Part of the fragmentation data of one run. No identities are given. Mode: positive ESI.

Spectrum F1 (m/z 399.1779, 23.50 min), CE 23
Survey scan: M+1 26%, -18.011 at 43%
132.9709 = 2 / 139.9168 = 3 / 257.7901 = 2 / 397.2758 = 3 / 399.1775 = 100

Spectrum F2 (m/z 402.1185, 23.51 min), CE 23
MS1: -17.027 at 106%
114.1257 = 100 / 116.1578 = 71 / 155.0548 = 75 / 181.9879 = 75 / 238.7279 = 96 / 288.7268 = 89 / 357.2144 = 77

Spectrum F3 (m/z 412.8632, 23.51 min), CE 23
132.0890 = 88 / 148.0539 = 100 / 222.7710 = 94 / 393.0028 = 96

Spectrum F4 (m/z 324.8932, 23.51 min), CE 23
63.9337 = 100 / 68.9657 = 81 / 190.1814 = 86 / 227.2344 = 83

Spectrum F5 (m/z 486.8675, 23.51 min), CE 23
155.0569 = 92 / 161.1310 = 90 / 294.3014 = 91 / 316.0263 = 100

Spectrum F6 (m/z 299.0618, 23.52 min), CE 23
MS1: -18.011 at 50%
77.0788 = 56 / 225.1277 = 77 / 296.0422 = 54 / 299.0620 = 100

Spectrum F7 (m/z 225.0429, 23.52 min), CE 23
79.1015 = 36 / 160.9582 = 36 / 225.0429 = 100

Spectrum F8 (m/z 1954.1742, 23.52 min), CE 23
202.0657 = 100 / 209.0401 = 58 / 635.3086 = 68 / 1148.8314 = 66 / 1223.4764 = 75 / 1361.8534 = 79 / 1666.8848 = 70

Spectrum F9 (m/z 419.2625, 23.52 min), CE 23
54.9677 = 78 / 92.8731 = 81 / 145.1612 = 78 / 218.2405 = 100 / 389.3244 = 98

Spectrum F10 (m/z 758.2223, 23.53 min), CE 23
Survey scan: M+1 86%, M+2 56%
125.0567 = 5 / 149.0450 = 7 / 167.0557 = 9 / 221.0847 = 15 / 225.0435 = 10 / 239.0947 = 22 / 281.0507 = 30 / 295.1035 = 8 / 299.0617 = 100 / 341.0191 = 10 / 355.0698 = 38 / 359.0284 = 37 / 415.0358 = 40 / 429.0888 = 57 / 485.8745 = 5 / 503.1072 = 61 / 562.2005 = 5 / 575.6990 = 4 / 629.6181 = 5

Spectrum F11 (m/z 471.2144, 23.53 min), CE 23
53.9680 = 21 / 135.1086 = 31 / 139.1090 = 24 / 144.9712 = 19 / 439.0289 = 23 / 450.4219 = 22 / 471.2153 = 100

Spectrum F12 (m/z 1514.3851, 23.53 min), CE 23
187.4535 = 99 / 200.1596 = 86 / 243.7881 = 76 / 460.8902 = 90 / 787.1739 = 95 / 849.9021 = 98 / 910.8154 = 85 / 1057.1168 = 100 / 1204.6696 = 96 / 1412.2729 = 98 / 1500.5977 = 94

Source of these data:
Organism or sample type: Homo sapiens
Acquired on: Thermo Orbitrap Exploris 240
Time: 24 hours post infection
Material: cultured fibroblast cells
Strain: HFF-hTERT fibroblasts
Treatment: mock infection
This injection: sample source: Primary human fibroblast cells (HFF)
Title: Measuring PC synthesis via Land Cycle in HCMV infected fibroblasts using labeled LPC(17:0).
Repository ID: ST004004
